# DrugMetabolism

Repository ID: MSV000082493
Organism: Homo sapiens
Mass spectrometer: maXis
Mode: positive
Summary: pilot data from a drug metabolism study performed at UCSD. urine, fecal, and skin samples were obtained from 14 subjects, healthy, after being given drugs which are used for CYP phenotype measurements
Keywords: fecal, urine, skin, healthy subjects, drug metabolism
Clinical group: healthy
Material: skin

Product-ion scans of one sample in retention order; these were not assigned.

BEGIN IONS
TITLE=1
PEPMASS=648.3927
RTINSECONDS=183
646.3832 3
645.8800 6
645.3376 4
592.5349 3
457.1743 3
396.2357 3
365.1394 3
351.2064 5
338.1057 11
337.1943 3
337.1031 100
335.1811 5
334.1748 3
331.1528 3
279.1687 3
255.1863 3
243.1472 4
222.1301 3
221.1338 6
199.1250 7
195.0612 3
188.1005 4
177.1083 13
155.0948 3
149.0565 4
134.0873 5
133.0825 5
89.0539 13
END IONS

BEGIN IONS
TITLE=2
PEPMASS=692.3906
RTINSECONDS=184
692.3878 100
690.4111 15
689.8950 7
689.3716 7
681.9123 5
653.5641 5
381.1911 6
377.1843 7
337.1076 11
292.1933 6
275.1576 5
265.1643 6
254.1391 6
247.1594 6
221.1351 9
195.1008 8
177.1101 11
169.0818 5
168.1019 5
167.0893 5
166.0870 10
165.0893 25
155.0950 5
133.0818 27
124.0771 8
123.0732 6
105.0656 8
89.0540 9
END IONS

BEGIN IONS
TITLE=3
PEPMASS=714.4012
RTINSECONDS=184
714.4033 100
712.4194 11
711.9152 18
711.4018 4
703.4117 7
677.3482 4
524.6523 3
495.6956 4
403.1653 4
397.2253 4
387.1027 4
385.2411 4
367.1991 5
358.2191 4
349.2013 4
331.1824 4
327.2042 3
300.1607 4
221.1081 4
195.0994 6
188.1043 4
177.1078 12
165.0656 4
145.0967 4
144.0737 9
131.0779 5
95.0442 4
83.0404 4
END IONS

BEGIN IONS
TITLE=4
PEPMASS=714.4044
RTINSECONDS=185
714.4023 100
712.4255 11
711.9189 7
711.3967 10
678.7012 5
662.6228 5
598.9486 5
538.3110 4
501.2973 5
497.5153 5
446.2498 5
439.2748 5
414.2433 4
368.1678 5
367.2125 4
351.2123 6
326.2055 4
313.1505 6
265.1671 8
195.1277 5
183.0977 9
177.1096 12
141.0880 4
133.0815 11
124.0779 6
107.0453 5
89.0533 9
81.0283 6
END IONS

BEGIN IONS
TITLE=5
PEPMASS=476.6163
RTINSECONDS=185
393.7108 11
374.1830 10
321.1333 12
284.1685 10
283.1653 19
267.1506 10
265.1418 27
254.1406 9
249.1440 9
232.1297 17
221.1354 26
210.1120 14
199.1190 19
186.1142 12
177.1096 61
168.1026 26
166.0845 16
155.0952 40
146.0863 20
144.0795 9
134.0977 9
133.0814 100
124.0755 17
111.0680 13
102.0626 59
89.0537 97
87.0391 18
80.0486 22
END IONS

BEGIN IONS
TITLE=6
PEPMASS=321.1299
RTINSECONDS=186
321.1315 100
319.1502 5
319.1180 11
319.0869 2
277.1432 2
276.0875 3
275.1322 2
271.1460 2
260.0988 2
247.0786 3
245.1138 2
226.1232 2
220.1009 2
213.0405 2
203.0810 2
183.0871 2
177.0896 1
173.0768 2
165.0461 2
163.1131 2
160.9770 2
155.1054 4
151.0836 2
149.0583 2
141.0851 2
131.0806 2
112.1166 1
109.0585 2
END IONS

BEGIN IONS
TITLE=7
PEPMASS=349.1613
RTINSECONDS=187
349.1627 100
347.1824 15
347.1481 8
347.0123 3
333.2037 3
328.1205 2
323.1427 2
319.1471 2
293.2162 2
275.1945 3
275.1532 2
264.1239 3
257.0733 2
251.0975 2
247.1568 3
211.0923 2
209.0798 2
207.1034 3
203.0330 3
202.0665 2
195.0620 2
181.0567 4
169.0456 2
148.1200 2
135.0640 2
109.0957 2
107.0443 4
100.0462 3
END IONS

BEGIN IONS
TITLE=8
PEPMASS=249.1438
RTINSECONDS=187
249.1470 100
221.1312 5
220.0698 5
215.1343 4
214.0733 4
209.0605 5
205.0843 4
204.0720 6
191.0244 4
190.1324 4
189.1216 4
189.0858 7
178.0871 6
178.0043 3
162.1318 3
160.0002 4
159.0691 7
156.0412 3
107.0407 4
END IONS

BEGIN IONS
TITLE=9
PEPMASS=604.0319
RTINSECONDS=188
601.2805 9
567.3275 9
442.2827 11
393.2085 11
365.1375 14
349.1817 9
337.1026 24
291.1315 9
267.1071 8
243.1477 29
232.1259 12
221.1319 25
219.1168 16
215.1246 9
199.1247 12
193.1158 9
188.1040 10
178.1104 11
177.1093 42
166.0839 10
155.0938 14
133.0817 100
131.0632 23
124.0767 17
102.0630 18
101.0566 10
89.0537 64
87.0369 10
END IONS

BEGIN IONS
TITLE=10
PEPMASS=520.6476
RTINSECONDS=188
518.2869 10
517.9412 18
485.2420 13
426.0372 12
377.1916 12
339.1172 10
318.6808 10
277.1513 11
265.1744 13
233.0789 10
221.7803 10
221.1400 19
219.1446 11
199.1252 28
191.7682 10
188.1032 20
177.1082 55
166.0924 10
155.0929 44
146.0900 23
144.0706 14
133.0825 100
131.0669 9
124.0766 21
111.0661 10
89.0543 66
86.0512 10
80.0463 17
END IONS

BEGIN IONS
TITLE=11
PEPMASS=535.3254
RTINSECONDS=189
533.2747 54
532.9587 14
521.2690 10
519.5317 13
467.4786 11
406.4540 14
402.1814 11
384.2054 12
375.1661 15
338.1003 15
337.1049 14
309.1692 12
307.1107 10
233.0797 18
232.1313 11
224.1394 10
210.1167 17
193.1106 10
188.0975 14
177.1065 35
175.0842 14
166.0842 22
155.0874 14
133.0821 78
107.0652 12
102.0613 16
89.0522 100
80.0488 10
END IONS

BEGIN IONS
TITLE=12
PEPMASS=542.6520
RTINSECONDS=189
540.9560 14
540.6260 21
540.2305 9
539.3137 20
525.2908 11
437.2547 9
375.6567 9
371.1172 10
337.1039 100
335.1769 16
335.1492 24
319.1482 22
280.1257 15
261.1263 11
257.0434 11
232.1299 15
230.0674 17
228.1251 9
227.1206 10
210.0965 9
189.1264 10
188.1011 13
177.1106 20
166.0895 17
146.0954 18
144.0717 32
133.0783 39
89.0547 24
END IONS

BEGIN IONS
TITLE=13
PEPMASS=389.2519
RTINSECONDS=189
389.2499 100
387.2392 3
387.2035 2
387.1419 2
373.1930 3
370.1513 2
369.1558 2
353.1771 2
349.2495 2
335.1853 2
329.1520 2
327.1904 2
321.0939 2
319.0975 2
317.1387 2
311.2260 2
293.2065 2
284.1518 2
266.0891 2
234.0988 2
231.0999 2
230.1173 2
228.1066 2
222.0996 2
191.1272 2
163.0702 2
155.0997 2
145.0954 2
END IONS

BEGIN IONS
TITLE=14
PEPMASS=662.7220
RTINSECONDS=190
659.3248 15
658.3672 13
539.2239 16
520.2216 12
386.1968 12
365.1377 19
361.1742 12
351.2173 21
351.1761 45
350.1969 13
349.2005 19
349.1624 49
347.1790 17
337.1034 48
321.1271 12
265.1670 18
243.1508 16
222.1266 16
221.1347 19
210.1174 23
177.1074 47
168.1042 18
166.0822 12
133.0826 100
124.0714 13
117.0858 14
89.0547 36
81.0267 35
END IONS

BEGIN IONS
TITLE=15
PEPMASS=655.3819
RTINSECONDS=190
653.6740 9
653.3244 14
597.1008 7
532.3241 9
503.4399 7
476.0733 7
447.2027 7
430.2161 8
429.6615 7
380.2400 7
339.8901 9
339.1773 8
339.1092 11
338.1067 100
337.1031 98
317.1385 7
270.1875 8
243.8174 7
209.0844 10
193.1230 10
179.1037 8
177.1323 7
177.1111 9
159.0672 7
133.0824 14
127.0870 8
107.0444 8
105.0655 8
END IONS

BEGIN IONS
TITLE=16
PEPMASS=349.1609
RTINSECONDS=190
349.1614 100
347.1813 3
347.1446 2
347.1049 2
333.2110 3
331.2110 1
317.1623 1
308.1717 1
306.1738 1
285.1537 1
273.1558 1
261.1086 2
218.0930 1
209.0753 1
207.1002 1
197.1094 1
191.0853 1
186.0684 1
183.1321 1
183.1047 1
159.0760 1
143.0979 1
137.0954 1
129.0500 1
123.0777 1
121.0578 1
89.0535 1
80.0478 1
END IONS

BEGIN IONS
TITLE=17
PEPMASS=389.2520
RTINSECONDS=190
389.2509 100
387.1863 6
370.1282 3
369.1335 2
351.1246 4
343.2124 2
337.2086 3
335.1844 3
335.1225 3
333.2091 3
331.1230 3
275.1785 3
267.0486 4
250.1209 2
245.1401 2
239.1260 3
235.0957 4
226.1175 3
225.1101 3
217.0993 3
213.1041 3
203.1258 2
201.1780 3
197.0774 3
178.0515 2
170.0707 3
137.0504 3
134.0577 3
END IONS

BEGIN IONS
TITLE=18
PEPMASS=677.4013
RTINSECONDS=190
669.7046 6
617.3377 6
409.2491 6
393.9741 7
370.1451 6
367.1320 6
366.1908 7
366.1355 31
365.1760 18
365.1389 100
363.1763 7
351.2134 7
338.1055 12
337.1029 65
319.0800 6
267.1541 6
243.1474 8
221.1334 15
219.1372 7
210.1155 9
195.0896 9
177.1086 11
157.0923 6
145.0850 9
133.0811 26
89.0512 9
83.0426 10
81.0262 7
END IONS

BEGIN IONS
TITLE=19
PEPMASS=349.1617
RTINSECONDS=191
349.1623 100
347.1840 5
347.1132 4
346.8841 1
334.2099 2
331.1856 2
321.0994 2
300.1584 1
291.1627 3
275.1933 2
271.1406 1
247.9245 1
243.0914 2
237.1370 2
223.0540 1
221.1096 2
208.1049 2
207.0530 1
200.1579 2
199.1060 1
193.1368 1
191.0744 1
178.1178 1
149.0591 1
133.0932 1
123.1091 1
123.0388 1
105.0278 2
END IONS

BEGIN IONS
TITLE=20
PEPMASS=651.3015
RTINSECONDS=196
649.3512 3
649.3105 3
365.1353 3
351.1450 4
339.1248 2
338.1079 21
337.1039 100
335.1797 19
335.1312 5
318.1747 3
317.1791 3
299.1634 5
281.1555 8
263.1574 2
191.0869 6
187.1041 6
187.0865 2
173.0786 2
146.0866 4
145.0834 10
107.0439 12
105.0640 2
81.0276 2
END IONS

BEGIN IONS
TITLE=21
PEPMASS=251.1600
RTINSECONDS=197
251.1614 100
235.1681 4
231.0396 2
230.1548 2
226.9359 2
222.1398 2
219.1136 2
217.1205 2
215.0911 3
206.0726 3
201.0402 2
200.0598 4
195.1006 2
193.1020 2
191.1030 3
189.1590 3
175.1442 3
175.0703 2
165.0436 3
161.0598 4
161.0068 2
150.0990 3
147.0484 2
145.0966 3
135.0759 2
123.0774 11
121.0894 2
85.0580 6
END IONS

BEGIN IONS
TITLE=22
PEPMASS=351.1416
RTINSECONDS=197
351.1413 100
349.1983 68
349.1638 35
348.8407 9
333.2077 21
302.0938 8
293.1745 12
292.1264 19
291.1176 27
289.1379 9
274.1443 10
251.1202 18
249.1507 8
247.0970 13
241.1192 8
237.1064 9
233.1061 11
209.1146 11
205.1129 10
185.1309 9
183.1001 18
157.1303 9
151.1085 9
149.0555 17
135.0423 8
123.0346 10
116.9913 9
85.0351 8
END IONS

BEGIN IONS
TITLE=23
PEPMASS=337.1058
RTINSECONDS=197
337.1038 100
335.1818 16
291.1742 1
289.0487 1
249.0708 1
247.1533 1
227.1340 1
213.1333 1
167.0372 1
143.0674 1
END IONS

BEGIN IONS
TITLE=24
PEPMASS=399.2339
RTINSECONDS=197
399.2335 100
397.2123 34
379.2040 12
368.1539 8
363.2510 11
353.1294 8
329.1624 9
323.2109 7
318.6623 7
296.2334 7
285.0620 10
257.0531 7
242.1031 8
239.1726 8
238.0777 7
233.1241 8
213.1114 9
207.1468 8
207.0166 9
197.1215 8
195.1450 8
157.0797 7
149.0919 11
149.0617 23
143.0928 7
127.0776 12
105.0235 7
99.0387 11
END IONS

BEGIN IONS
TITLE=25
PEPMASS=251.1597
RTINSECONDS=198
251.1618 100
240.0966 5
234.1126 6
233.1470 5
230.0452 6
229.0898 5
215.1477 6
206.1538 6
201.0612 6
196.9510 4
193.1884 5
191.0987 8
168.0296 3
167.1135 4
143.0700 5
109.0966 4
81.0706 7
END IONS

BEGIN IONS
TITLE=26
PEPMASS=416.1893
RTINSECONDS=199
414.1868 17
402.2292 13
401.2180 55
383.2026 41
371.2254 12
337.1206 11
296.0954 13
293.1088 26
280.1534 12
261.1118 11
253.1029 13
251.1640 12
245.1378 41
233.0744 12
232.1211 15
231.1221 100
227.1270 50
213.1101 34
191.0680 33
189.1121 22
179.0013 13
171.0984 14
157.0752 16
149.0539 54
147.0396 11
125.0928 13
95.0798 11
86.0543 11
END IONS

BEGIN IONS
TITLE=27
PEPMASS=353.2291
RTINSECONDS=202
353.2286 100
351.2108 12
351.1752 9
351.1454 3
343.6829 2
334.7019 1
333.2034 2
333.1216 1
319.2163 2
291.1498 1
287.1683 1
280.0647 1
279.1529 2
275.1608 2
262.3222 1
235.0901 5
234.1156 2
226.1061 2
225.1098 2
209.1202 1
203.1558 1
195.0522 1
189.1353 2
153.0842 2
151.1042 1
145.0865 2
125.0937 2
125.0463 2
END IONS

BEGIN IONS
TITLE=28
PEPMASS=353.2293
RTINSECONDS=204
353.2298 100
351.2590 1
351.2144 11
339.1502 1
334.1996 1
333.2020 2
276.0860 1
263.1539 1
250.1534 1
220.1508 1
209.1171 2
207.1380 1
201.0379 1
197.0908 1
193.1213 1
185.1026 1
184.1406 1
179.1024 2
177.1329 1
165.1270 1
165.0505 1
163.0702 1
150.0876 1
149.0961 1
149.0533 2
143.1020 1
142.0437 1
139.0341 1
END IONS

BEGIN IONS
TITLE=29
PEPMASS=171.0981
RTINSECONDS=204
171.0992 100
169.0371 5
153.0816 3
150.0108 5
135.0746 8
131.0814 3
130.0456 5
129.0489 4
125.0907 16
118.9956 4
115.0298 4
111.0714 5
111.0385 46
109.0944 9
107.0803 35
101.0182 33
100.0439 5
99.0401 24
93.0633 7
85.0568 7
83.0831 4
83.0447 11
79.0490 20
END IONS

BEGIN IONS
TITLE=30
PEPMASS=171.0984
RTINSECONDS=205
171.0976 100
155.0085 4
153.0948 8
148.0148 5
135.0742 14
125.0911 27
119.0231 4
115.0435 8
115.0129 4
112.0439 6
111.0715 8
111.0372 15
109.0950 14
107.0803 22
101.0183 41
99.0363 17
97.0948 4
93.0656 16
93.0237 12
85.0562 11
85.0198 5
83.0774 7
83.0079 5
81.0615 10
79.0480 13
75.0444 5
END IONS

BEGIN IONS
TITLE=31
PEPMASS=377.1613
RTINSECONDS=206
295.0847 4
260.0957 2
259.1021 5
258.0997 100
206.0856 3
197.0809 7
END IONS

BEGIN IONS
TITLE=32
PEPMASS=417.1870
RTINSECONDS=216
417.1878 100
415.2420 9
415.2019 8
415.1175 5
413.2142 4
400.1787 4
399.2291 4
387.1929 5
373.1525 4
304.2260 5
282.1291 3
281.1498 4
261.1126 6
260.1317 3
257.1550 4
245.1597 3
235.1372 4
233.0744 8
231.1111 3
229.1419 6
213.1029 3
202.1068 3
193.1171 3
175.1089 5
144.1050 3
131.0835 6
125.0549 4
105.0686 3
END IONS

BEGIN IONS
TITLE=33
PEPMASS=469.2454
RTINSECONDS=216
469.2408 100
467.2637 31
467.1944 6
466.2511 9
449.2375 6
437.2542 7
417.3045 7
382.1353 5
363.2660 9
363.1945 7
309.0885 6
297.1814 7
295.0914 6
267.1449 8
261.1495 5
261.1086 35
259.0849 6
250.0908 5
235.1476 8
225.1042 5
223.0859 7
211.1210 5
189.0922 5
177.1110 5
168.0991 5
149.0549 5
125.0944 8
101.0551 5
END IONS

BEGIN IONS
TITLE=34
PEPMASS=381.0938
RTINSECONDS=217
381.0963 100
379.2428 5
379.2094 7
379.1772 3
364.1860 4
363.0919 3
361.1924 3
347.2526 4
333.1323 3
331.2185 3
289.0912 4
275.1309 5
258.1110 4
240.0987 3
234.0814 7
233.0737 32
223.1694 3
219.0673 4
203.0832 3
193.1129 4
187.1468 3
163.0694 4
143.1051 5
143.0815 3
137.0867 4
121.0959 4
105.0289 3
83.0043 4
END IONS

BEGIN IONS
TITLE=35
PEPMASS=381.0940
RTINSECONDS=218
381.0930 100
379.2496 6
379.2130 19
363.2209 7
360.1857 5
348.1740 6
347.1893 6
336.9833 6
327.2699 7
314.1719 5
302.1349 5
278.1323 5
274.1096 5
274.0897 5
259.1530 7
254.0303 5
253.0968 5
253.0210 6
240.1564 5
233.0767 40
223.1311 5
223.0862 6
211.1152 5
166.0419 5
163.1075 7
155.0989 5
155.0458 6
137.1329 6
END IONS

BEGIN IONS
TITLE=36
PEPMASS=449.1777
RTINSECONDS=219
449.1782 100
447.2681 2
447.2368 5
447.2083 3
411.2304 1
348.7137 1
341.0982 2
333.0885 3
313.0865 1
306.2104 1
296.1252 1
249.1447 1
237.0691 3
233.0757 1
231.0727 1
230.0699 1
229.0657 3
193.0838 4
193.0556 1
169.1094 1
165.1262 1
150.0582 4
149.0555 31
149.0206 14
134.9977 1
109.0972 1
105.0278 3
89.0527 5
END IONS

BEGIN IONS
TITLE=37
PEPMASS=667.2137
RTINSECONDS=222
665.3552 3
665.2976 2
609.2460 4
463.4823 2
355.1026 2
354.1923 3
354.1028 28
353.2506 3
353.0988 100
351.2201 4
338.1089 12
337.1962 3
337.1036 54
335.2178 3
335.1822 2
END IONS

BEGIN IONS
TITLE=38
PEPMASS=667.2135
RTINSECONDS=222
665.4307 8
665.3684 20
665.3111 9
664.3997 4
660.1538 5
627.3439 4
610.2578 10
609.2546 32
550.2302 5
549.2272 9
489.2094 9
484.2207 4
429.1877 6
356.1411 4
354.1030 28
353.2237 4
353.1013 100
351.2162 9
343.1783 5
338.1087 17
337.1038 60
327.1303 4
287.1626 4
283.1540 5
271.1561 4
235.1493 6
169.0986 13
153.0861 4
END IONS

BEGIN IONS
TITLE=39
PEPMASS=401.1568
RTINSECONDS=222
401.1562 100
399.3028 23
399.2718 15
399.2372 23
399.0809 6
385.3056 10
383.2841 8
382.1633 6
363.2222 11
343.2404 9
325.2317 7
315.9823 7
312.1622 8
271.0809 8
247.1326 8
243.1432 7
233.1931 6
231.0668 6
229.1351 6
227.1286 9
224.1445 6
211.0372 6
197.0683 7
194.0890 6
151.0714 7
149.0513 6
119.0471 6
105.0215 9
END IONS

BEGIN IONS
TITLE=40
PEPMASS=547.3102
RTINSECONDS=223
545.3483 18
544.2514 7
529.3088 27
511.2904 14
509.3325 9
415.2295 13
401.2116 14
388.2052 10
387.2352 10
387.2055 11
374.2211 11
373.2190 18
369.2265 9
369.1923 9
361.2184 9
360.2088 8
359.2064 15
338.1073 31
337.1034 100
335.2234 7
287.1609 7
261.1049 13
245.1371 18
233.0768 17
231.1180 10
227.1280 9
214.1061 7
213.1125 12
END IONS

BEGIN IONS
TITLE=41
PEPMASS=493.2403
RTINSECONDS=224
493.2396 100
491.3016 12
491.2565 11
491.2155 4
490.3434 5
490.2801 5
482.7902 3
475.2616 3
472.2625 3
469.1759 4
457.2617 3
423.2097 3
354.0766 3
348.2289 3
305.1404 4
302.0676 3
299.1987 3
295.1865 3
253.0952 3
251.1580 3
247.1325 3
239.1164 3
154.9362 4
149.0527 4
145.0999 3
143.0934 3
133.1049 3
85.0567 3
END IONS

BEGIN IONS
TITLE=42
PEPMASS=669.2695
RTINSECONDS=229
669.2721 100
667.3296 6
667.2299 2
666.4330 2
611.2712 2
610.2584 8
609.2504 17
550.2382 4
549.2275 13
490.2137 3
489.2126 9
433.2146 3
429.1859 4
407.2030 2
373.2050 2
371.2059 3
353.2365 2
347.1842 2
337.1030 5
321.2212 2
313.1732 2
279.2324 2
253.1575 2
239.0590 2
193.1000 2
181.0932 2
173.0898 2
169.0985 2
END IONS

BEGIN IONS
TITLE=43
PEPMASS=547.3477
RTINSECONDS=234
545.3486 44
545.2723 6
544.2913 12
530.3359 8
529.3403 27
511.3148 12
437.2856 8
415.2361 7
388.2357 14
387.2361 44
386.1508 9
371.2442 10
370.2320 9
369.2304 9
360.2477 11
359.2430 33
338.1111 27
337.1023 100
335.0877 30
267.1955 7
246.1382 7
245.1397 8
233.0774 10
227.1240 21
189.1116 17
183.1119 6
143.1020 13
125.0914 10
END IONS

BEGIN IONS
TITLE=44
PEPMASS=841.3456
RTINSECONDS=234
841.3438 100
839.5443 5
839.4152 8
839.3295 3
838.4810 4
837.9709 3
837.4543 5
783.3347 4
782.3320 12
781.3251 28
735.3499 3
722.3068 3
721.3044 10
662.2893 4
661.2965 3
658.3141 3
541.2362 3
519.2579 3
501.3068 3
481.2255 3
459.2310 4
421.1962 3
393.2518 3
339.1892 4
339.0764 3
337.1047 3
237.1340 3
136.0787 3
END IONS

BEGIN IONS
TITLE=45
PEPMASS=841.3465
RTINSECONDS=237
841.3468 100
839.5425 1
839.3969 1
839.3340 1
837.4848 1
828.4129 1
783.3376 2
782.3290 5
781.3260 15
723.3093 1
722.3108 2
721.3047 6
701.3218 1
662.2886 1
661.2798 1
602.2516 1
601.2540 1
541.2398 1
481.2195 1
459.2420 1
339.1999 1
280.1772 1
279.1752 2
221.1417 1
193.1016 1
167.0814 1
END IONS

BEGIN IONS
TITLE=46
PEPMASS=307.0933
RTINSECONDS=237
307.0933 100
305.2040 4
305.1769 6
305.0926 5
289.1787 5
285.1457 4
285.0890 5
264.0836 4
263.0811 7
262.1010 7
246.0764 5
245.0703 8
239.0137 5
229.1958 5
229.1091 5
222.0742 4
221.1105 5
215.1091 6
215.0213 4
213.1062 4
212.1512 4
212.1070 4
209.1208 5
181.1045 5
167.0632 4
152.1061 7
149.0895 5
107.0725 5
END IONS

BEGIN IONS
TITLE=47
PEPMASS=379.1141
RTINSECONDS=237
379.1139 100
377.2361 7
377.1903 8
371.1878 3
364.1649 4
357.3734 4
357.2018 4
334.1712 3
330.1346 4
309.1056 2
305.1741 3
277.2170 3
273.1552 3
262.1256 3
237.0992 2
230.0695 2
223.0972 3
219.8415 3
209.1498 4
201.1413 2
189.0920 3
183.1053 3
170.1155 3
127.1021 2
125.0920 3
123.0718 3
119.0794 3
109.0960 3
END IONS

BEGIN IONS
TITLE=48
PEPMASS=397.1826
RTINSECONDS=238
397.1842 100
395.2422 11
395.2043 16
383.1299 9
379.3180 10
377.2327 12
371.0828 8
343.2222 11
337.1639 15
337.1356 10
337.1087 9
298.2784 8
295.1715 9
289.0938 10
283.0768 9
257.0780 9
227.1292 10
213.0341 8
211.0756 11
197.9899 12
193.1188 12
189.1086 13
171.0962 12
157.0823 14
139.0730 20
125.0936 11
113.0534 8
97.0599 12
END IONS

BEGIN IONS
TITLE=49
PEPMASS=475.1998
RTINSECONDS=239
473.3374 17
473.2993 19
473.2642 20
416.1891 9
415.1834 29
367.2236 9
361.1293 15
341.0915 14
333.1882 10
299.1004 15
298.1877 11
295.1566 13
275.1212 11
261.1092 25
257.1002 18
247.1139 11
237.0731 11
233.1513 15
193.0819 48
164.0744 27
163.0730 100
161.0534 8
153.0853 11
149.0558 77
149.0234 20
117.0870 17
105.0263 16
89.0536 13
END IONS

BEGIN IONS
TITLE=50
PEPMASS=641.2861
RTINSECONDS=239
641.2852 100
639.3436 8
638.3381 3
521.2413 3
472.1947 7
471.1922 11
457.1744 3
454.1774 8
453.1772 22
415.1543 6
401.2240 6
338.1041 3
337.0998 4
331.1955 3
327.1462 3
325.1539 3
263.0802 6
261.1252 4
245.0665 7
236.1378 5
233.0811 3
228.1274 4
227.1254 13
225.1119 4
213.1142 4
209.1168 5
175.0985 4
133.0833 9
END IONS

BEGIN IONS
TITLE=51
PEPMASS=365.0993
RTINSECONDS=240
365.0998 100
363.2128 5
321.1488 3
319.2281 2
319.1968 2
316.0564 2
307.2342 3
293.1384 2
290.1644 2
255.0582 2
243.0941 4
241.1494 3
241.0607 2
198.9979 3
185.0232 2
181.9903 3
180.9884 9
173.0741 2
166.1190 2
162.9762 5
155.1055 2
152.9917 4
129.0498 3
126.0224 2
123.0362 2
122.0939 3
99.0388 4
97.0582 2
END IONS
